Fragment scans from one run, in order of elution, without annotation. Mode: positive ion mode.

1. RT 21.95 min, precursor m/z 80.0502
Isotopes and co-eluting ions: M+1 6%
moz <- c(53.039, 80.050)
relInt <- c(2, 100)

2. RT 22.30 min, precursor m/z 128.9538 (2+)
moz <- c(62.983, 70.697, 71.093, 71.138, 74.149, 74.154, 74.170, 77.405, 77.410, 77.416, 77.440, 77.456, 80.886, 80.973, 84.608, 84.695, 86.363, 88.653, 92.882, 121.787, 128.954, 132.049)
relInt <- c(25, 2, 3, 2, 2, 3, 2, 2, 3, 2, 2, 2, 2, 3, 2, 2, 2, 2, 2, 2, 100, 2)

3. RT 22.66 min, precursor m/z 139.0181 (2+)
moz <- c(56.966, 58.936, 64.414, 68.399, 71.227, 74.322, 77.321, 77.530, 77.535, 77.563, 77.568, 77.591, 77.940, 80.879, 81.056, 84.611, 86.362, 88.496, 88.596, 107.877, 109.954, 121.787)
relInt <- c(100, 9, 9, 8, 10, 8, 11, 9, 9, 13, 9, 9, 9, 9, 9, 9, 9, 9, 8, 10, 10, 9)

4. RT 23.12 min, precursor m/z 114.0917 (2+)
moz <- c(58.930, 69.071, 70.810, 70.897, 70.949, 73.949, 74.000, 74.026, 77.198, 77.229, 77.252, 77.933, 79.055, 80.666, 80.723, 84.338, 86.353, 92.609, 96.081, 97.065, 107.870, 114.092)
relInt <- c(1, 5, 1, 1, 2, 2, 1, 1, 2, 1, 1, 1, 6, 1, 1, 1, 1, 1, 5, 1, 1, 100)

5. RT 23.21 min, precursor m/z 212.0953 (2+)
moz <- c(58.066, 59.050, 72.082, 88.076, 90.092, 96.212, 123.011, 168.069, 212.095)
relInt <- c(6, 1, 4, 1, 4, 1, 3, 1, 100)

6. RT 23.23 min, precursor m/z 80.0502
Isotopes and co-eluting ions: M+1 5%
moz <- c(53.039, 80.050)
relInt <- c(2, 100)

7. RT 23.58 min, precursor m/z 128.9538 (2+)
moz <- c(58.932, 62.983, 68.346, 71.238, 71.243, 74.286, 74.301, 77.550, 77.567, 77.574, 77.936, 81.034, 81.040, 84.759, 84.766, 84.786, 88.753, 93.023, 96.219, 97.614, 107.870, 128.954)
relInt <- c(3, 17, 2, 2, 2, 2, 3, 3, 2, 2, 3, 2, 2, 2, 3, 2, 2, 2, 2, 2, 2, 100)

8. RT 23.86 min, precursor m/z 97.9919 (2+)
moz <- c(56.966, 68.268, 71.117, 74.177, 77.437, 86.359, 107.874)
relInt <- c(100, 4, 5, 5, 4, 5, 4)

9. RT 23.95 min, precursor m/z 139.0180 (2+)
moz <- c(56.966, 70.691, 70.695, 70.899, 70.921, 70.929, 70.961, 73.947, 73.970, 73.979, 73.983, 73.988, 77.109, 77.219, 77.266, 77.270, 77.318, 77.940, 80.699, 84.408, 86.357, 107.874)
relInt <- c(100, 9, 10, 10, 11, 11, 10, 9, 9, 11, 10, 10, 10, 9, 11, 14, 9, 15, 10, 12, 12, 12)

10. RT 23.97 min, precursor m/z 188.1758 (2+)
moz <- c(72.082, 100.076, 117.103, 171.149, 188.176)
relInt <- c(100, 65, 22, 52, 65)

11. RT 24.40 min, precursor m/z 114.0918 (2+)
moz <- c(68.359, 69.071, 70.691, 71.171, 71.217, 71.237, 74.117, 74.279, 77.371, 77.544, 79.055, 80.988, 81.029, 81.034, 84.556, 84.760, 92.974, 96.081, 97.065, 107.873, 114.092, 131.988)
relInt <- c(1, 5, 1, 1, 1, 1, 1, 1, 1, 1, 7, 1, 1, 1, 1, 1, 1, 6, 1, 1, 100, 1)

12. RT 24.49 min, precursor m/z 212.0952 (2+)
moz <- c(58.066, 72.082, 88.076, 90.092, 123.011, 168.069, 212.095)
relInt <- c(4, 4, 1, 3, 3, 1, 100)

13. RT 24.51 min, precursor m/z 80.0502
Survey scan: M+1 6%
moz <- c(53.039, 80.050)
relInt <- c(2, 100)

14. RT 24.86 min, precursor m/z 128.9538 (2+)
moz <- c(58.936, 62.983, 71.109, 71.129, 71.139, 74.168, 74.190, 77.424, 77.429, 77.459, 80.899, 80.953, 84.620, 84.660, 84.677, 84.688, 86.363, 88.670, 92.868, 92.946, 107.875, 128.954)
relInt <- c(2, 20, 3, 2, 2, 3, 2, 2, 2, 3, 2, 2, 2, 2, 2, 2, 2, 2, 2, 2, 2, 100)

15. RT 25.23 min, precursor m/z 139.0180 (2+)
moz <- c(56.966, 65.022, 65.656, 67.544, 71.144, 74.176, 74.496, 77.463, 77.468, 77.483, 77.516, 77.942, 80.946, 86.362, 88.655, 93.200, 96.225, 101.231, 107.877, 121.784, 154.050, 154.082)
relInt <- c(100, 10, 10, 10, 14, 14, 11, 10, 13, 11, 16, 15, 12, 13, 11, 12, 14, 10, 13, 14, 11, 13)

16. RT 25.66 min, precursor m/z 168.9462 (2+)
moz <- c(128.954, 152.071)
relInt <- c(100, 9)

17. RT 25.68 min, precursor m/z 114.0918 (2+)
moz <- c(55.055, 64.413, 68.288, 69.071, 71.086, 71.147, 71.161, 71.321, 77.594, 77.939, 79.055, 84.485, 84.668, 88.550, 96.081, 97.065, 97.506, 102.288, 103.590, 107.878, 114.092, 121.784)
relInt <- c(1, 1, 1, 5, 1, 1, 1, 1, 1, 1, 7, 1, 1, 1, 6, 3, 1, 1, 1, 1, 100, 1)

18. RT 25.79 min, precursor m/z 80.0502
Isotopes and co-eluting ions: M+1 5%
moz <- c(53.039, 80.050)
relInt <- c(2, 100)

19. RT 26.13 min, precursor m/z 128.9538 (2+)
moz <- c(61.975, 62.983, 70.924, 70.936, 70.984, 73.972, 77.211, 77.216, 77.226, 77.239, 77.244, 77.295, 80.709, 80.768, 84.395, 84.408, 96.225, 128.954)
relInt <- c(1, 21, 1, 1, 1, 1, 1, 1, 1, 1, 1, 1, 1, 1, 1, 1, 1, 100)

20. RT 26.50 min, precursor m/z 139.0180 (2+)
moz <- c(56.966, 68.308, 68.365, 71.180, 71.185, 71.202, 71.245, 74.242, 74.265, 74.311, 77.506, 77.510, 77.530, 77.537, 77.565, 80.990, 81.016, 84.743, 88.725, 97.659, 107.860, 154.031)
relInt <- c(100, 16, 15, 14, 14, 14, 16, 16, 19, 14, 22, 16, 23, 18, 16, 15, 19, 18, 15, 15, 14, 15)

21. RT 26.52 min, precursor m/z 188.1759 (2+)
moz <- c(72.082, 100.076, 117.103, 171.149, 188.176)
relInt <- c(100, 73, 19, 46, 63)

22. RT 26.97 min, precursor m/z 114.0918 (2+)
moz <- c(68.299, 69.071, 71.155, 71.200, 71.221, 74.117, 74.159, 74.212, 74.261, 74.266, 77.471, 77.477, 77.528, 79.055, 81.011, 84.691, 84.696, 84.739, 96.081, 97.065, 114.092, 121.787)
relInt <- c(1, 5, 1, 1, 1, 1, 1, 1, 1, 1, 1, 1, 1, 7, 1, 1, 1, 1, 5, 1, 100, 1)

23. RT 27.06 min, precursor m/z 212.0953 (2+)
moz <- c(58.066, 59.050, 72.082, 88.076, 90.092, 123.011, 212.095)
relInt <- c(5, 1, 3, 1, 2, 2, 100)

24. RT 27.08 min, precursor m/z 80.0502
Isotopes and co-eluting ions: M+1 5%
moz <- c(53.039, 80.050)
relInt <- c(1, 100)

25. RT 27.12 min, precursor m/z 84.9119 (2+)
moz <- c(74.192, 74.231, 84.912)
relInt <- c(1, 1, 100)

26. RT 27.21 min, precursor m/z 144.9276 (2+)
moz <- c(58.935, 62.930, 70.921, 73.969, 73.973, 77.222, 77.253, 77.264, 77.299, 77.305, 84.401, 86.362, 88.427, 92.642, 96.222, 119.453, 121.966, 144.928)
relInt <- c(4, 32, 6, 5, 5, 4, 6, 5, 7, 5, 4, 5, 4, 4, 5, 4, 100, 65)

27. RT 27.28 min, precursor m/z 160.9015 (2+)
moz <- c(68.367, 70.696, 71.176, 71.222, 71.246, 74.270, 74.286, 74.307, 74.313, 77.402, 77.473, 77.546, 77.552, 81.038, 84.675, 84.731, 84.791, 93.056, 132.061, 132.086, 154.052, 160.901)
relInt <- c(2, 2, 2, 2, 2, 2, 3, 2, 2, 2, 2, 2, 2, 2, 2, 2, 2, 2, 2, 2, 2, 100)

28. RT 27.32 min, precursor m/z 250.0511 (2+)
moz <- c(55.977, 70.576, 70.602, 70.636, 73.604, 76.814, 76.852, 76.866, 80.304, 80.350, 80.434, 83.983, 84.044, 86.366, 92.237, 96.744, 107.880, 121.788, 160.966, 162.101, 180.515, 250.051)
relInt <- c(2, 2, 2, 2, 2, 3, 2, 3, 3, 2, 3, 3, 3, 3, 2, 2, 4, 2, 35, 3, 2, 100)

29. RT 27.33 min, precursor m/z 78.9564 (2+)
moz <- c(63.999, 65.318, 68.010, 68.111, 70.693, 70.871, 70.910, 70.927, 70.931, 70.936, 70.967, 70.998, 71.009, 73.918, 73.977, 73.982, 74.020, 77.142, 77.279, 78.956, 84.480, 88.391)
relInt <- c(42, 12, 15, 14, 15, 15, 14, 18, 18, 13, 15, 13, 13, 16, 16, 20, 13, 12, 20, 100, 13, 13)

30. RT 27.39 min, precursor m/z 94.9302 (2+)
moz <- c(55.951, 60.678, 65.276, 70.607, 70.691, 70.793, 70.835, 73.845, 73.885, 77.061, 77.076, 77.088, 77.093, 80.520, 80.607, 84.154, 84.223, 84.240, 92.423, 94.930, 97.045, 107.874)
relInt <- c(1, 1, 1, 1, 1, 1, 1, 1, 1, 1, 1, 1, 1, 1, 1, 1, 1, 1, 1, 100, 1, 1)

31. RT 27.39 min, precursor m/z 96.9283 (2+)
moz <- c(58.929, 64.410, 68.193, 70.688, 71.015, 71.020, 71.048, 71.058, 71.063, 71.091, 74.063, 74.107, 74.173, 77.317, 77.392, 77.408, 84.514, 84.519, 92.752, 96.928, 107.623, 107.866)
relInt <- c(6, 4, 5, 5, 6, 7, 5, 4, 6, 6, 5, 5, 5, 5, 4, 5, 7, 5, 5, 100, 5, 5)

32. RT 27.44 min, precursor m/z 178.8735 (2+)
moz <- c(73.758, 77.066, 77.121, 77.180, 77.941, 80.522, 84.239, 84.299, 86.361, 88.183, 88.258, 96.224, 107.334, 159.055, 177.276, 178.874, 182.739)
relInt <- c(1, 1, 1, 1, 1, 1, 1, 1, 1, 1, 1, 1, 1, 1, 1, 100, 1)

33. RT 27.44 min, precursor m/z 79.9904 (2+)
moz <- c(53.039)
relInt <- c(100)

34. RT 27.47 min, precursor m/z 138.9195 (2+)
moz <- c(56.966, 68.408, 68.482, 71.205, 71.291, 71.346, 74.307, 74.353, 74.357, 77.551, 77.571, 77.620, 77.625, 77.652, 81.007, 84.727, 84.841, 84.872, 86.361, 94.930, 102.662, 107.873)
relInt <- c(38, 11, 10, 12, 13, 10, 12, 12, 18, 11, 10, 12, 10, 14, 10, 11, 11, 11, 10, 100, 10, 17)

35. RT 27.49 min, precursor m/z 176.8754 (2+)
moz <- c(176.875)
relInt <- c(100)

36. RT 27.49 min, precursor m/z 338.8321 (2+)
moz <- c(94.930, 176.875, 232.842)
relInt <- c(5, 100, 20)

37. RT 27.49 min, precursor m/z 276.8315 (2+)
moz <- c(176.875)
relInt <- c(100)

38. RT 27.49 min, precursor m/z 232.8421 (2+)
moz <- c(176.876)
relInt <- c(100)

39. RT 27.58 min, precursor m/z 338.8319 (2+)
moz <- c(94.930, 176.875, 232.842)
relInt <- c(6, 100, 25)

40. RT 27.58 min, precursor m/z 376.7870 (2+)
moz <- c(176.875, 314.788)
relInt <- c(100, 39)

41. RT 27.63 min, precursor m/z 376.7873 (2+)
moz <- c(176.875, 314.788)
relInt <- c(100, 42)

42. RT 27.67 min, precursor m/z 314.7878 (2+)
moz <- c(176.875)
relInt <- c(100)

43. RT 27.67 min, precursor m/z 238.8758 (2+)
moz <- c(76.833, 76.882, 76.918, 80.232, 80.377, 84.047, 84.053, 84.058, 84.073, 94.930, 96.222, 106.883, 107.878, 176.875, 210.222)
relInt <- c(5, 4, 7, 4, 6, 4, 4, 6, 4, 34, 5, 4, 5, 100, 7)

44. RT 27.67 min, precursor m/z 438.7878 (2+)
moz <- c(176.875, 314.787)
relInt <- c(100, 70)

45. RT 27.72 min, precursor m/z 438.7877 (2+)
moz <- c(176.875, 314.787)
relInt <- c(100, 73)

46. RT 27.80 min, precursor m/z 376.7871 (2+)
moz <- c(176.875, 314.787)
relInt <- c(100, 40)

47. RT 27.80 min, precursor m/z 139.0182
moz <- c(54.121, 56.966, 71.067, 71.102, 71.232, 74.152, 77.393, 77.409, 77.434, 77.454, 77.932, 80.805, 84.602, 84.637, 88.581, 88.719, 92.847, 92.886, 94.930, 96.212, 116.847, 131.876)
relInt <- c(26, 99, 26, 26, 27, 30, 26, 39, 27, 29, 31, 28, 45, 32, 32, 28, 31, 31, 100, 31, 26, 28)

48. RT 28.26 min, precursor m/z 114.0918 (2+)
moz <- c(68.050, 68.283, 69.071, 70.698, 71.041, 71.081, 71.086, 71.206, 72.081, 74.093, 74.242, 77.482, 77.548, 77.944, 79.055, 80.963, 80.968, 84.628, 84.636, 96.081, 96.224, 114.092)
relInt <- c(1, 1, 5, 1, 1, 1, 2, 1, 1, 1, 1, 1, 1, 1, 7, 1, 1, 1, 1, 5, 1, 100)

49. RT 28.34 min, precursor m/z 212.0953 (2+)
moz <- c(58.066, 59.050, 72.082, 88.076, 90.092, 123.011, 168.069, 212.095)
relInt <- c(5, 1, 3, 1, 3, 3, 1, 100)

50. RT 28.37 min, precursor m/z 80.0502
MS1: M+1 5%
moz <- c(53.039, 80.050)
relInt <- c(1, 100)

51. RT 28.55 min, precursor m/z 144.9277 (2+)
moz <- c(62.930, 62.990, 68.313, 71.204, 74.087, 74.166, 74.200, 74.230, 77.425, 77.462, 77.488, 80.943, 81.004, 84.554, 84.623, 84.729, 92.989, 103.956, 107.881, 121.966, 141.643, 144.928)
relInt <- c(49, 6, 7, 6, 6, 8, 7, 6, 6, 7, 7, 6, 6, 6, 6, 6, 6, 6, 11, 100, 6, 61)

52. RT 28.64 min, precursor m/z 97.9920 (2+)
moz <- c(56.966, 77.372)
relInt <- c(100, 4)

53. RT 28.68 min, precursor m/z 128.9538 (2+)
moz <- c(62.983, 70.692, 71.086, 71.125, 71.154, 71.158, 71.183, 74.113, 74.162, 74.223, 77.289, 77.364, 77.482, 77.510, 77.517, 80.995, 84.693, 84.720, 92.910, 96.221, 121.777, 128.954)
relInt <- c(24, 3, 4, 3, 3, 4, 3, 3, 3, 3, 3, 3, 4, 4, 4, 3, 4, 4, 4, 4, 4, 100)

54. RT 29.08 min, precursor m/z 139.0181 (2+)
moz <- c(56.966, 58.929, 68.236, 71.082, 71.086, 71.105, 71.109, 71.219, 71.244, 74.140, 74.164, 76.217, 77.399, 77.420, 77.425, 77.486, 80.901, 81.025, 84.616, 84.621, 96.213, 153.940)
relInt <- c(100, 11, 11, 11, 11, 16, 10, 13, 11, 15, 14, 10, 14, 12, 13, 10, 10, 11, 10, 10, 12, 12)

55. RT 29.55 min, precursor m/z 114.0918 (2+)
moz <- c(55.055, 69.071, 70.684, 71.059, 71.082, 77.368, 77.402, 77.428, 77.444, 77.489, 77.532, 77.536, 79.055, 80.788, 86.351, 96.081, 96.210, 97.066, 107.860, 114.092, 121.771, 132.033)
relInt <- c(1, 6, 1, 1, 1, 1, 1, 1, 1, 1, 1, 1, 6, 1, 1, 5, 1, 1, 1, 100, 1, 1)

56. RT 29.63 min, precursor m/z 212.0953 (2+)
moz <- c(58.066, 59.050, 72.082, 88.076, 90.092, 123.011, 168.069, 212.095)
relInt <- c(6, 1, 4, 1, 3, 3, 1, 100)

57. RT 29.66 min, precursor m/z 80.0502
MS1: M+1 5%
moz <- c(53.040, 80.050)
relInt <- c(2, 100)

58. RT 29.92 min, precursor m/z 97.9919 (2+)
moz <- c(56.966)
relInt <- c(100)

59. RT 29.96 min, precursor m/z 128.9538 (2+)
moz <- c(62.983, 68.255, 71.154, 71.158, 71.219, 74.216, 74.232, 74.249, 74.271, 74.285, 77.491, 77.510, 77.537, 80.921, 80.975, 81.062, 84.694, 84.700, 84.741, 88.661, 107.871, 128.954)
relInt <- c(21, 3, 3, 3, 3, 3, 3, 2, 3, 3, 3, 3, 2, 3, 2, 3, 2, 3, 2, 3, 3, 100)

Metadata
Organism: Homo sapiens
Acquired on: Thermo Q Exactive HF hybrid Orbitrap
Study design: Global polar stool metabolomics in children at high risk of peanut allergy, comparing those who developed peanut allergy with those who stayed tolerant. Stool was sampled in infancy and again in mid-childhood from the same children.
Material: feces
Clinical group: peanut allergic
Run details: allergic infant: Allergic 8 yrs; chromatography: HILIC; SeQuant ZIC-pHILIC (150 x 2.1 mm,5um)
Data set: Stool global metabolite levels in peanut allergy (Part 2)
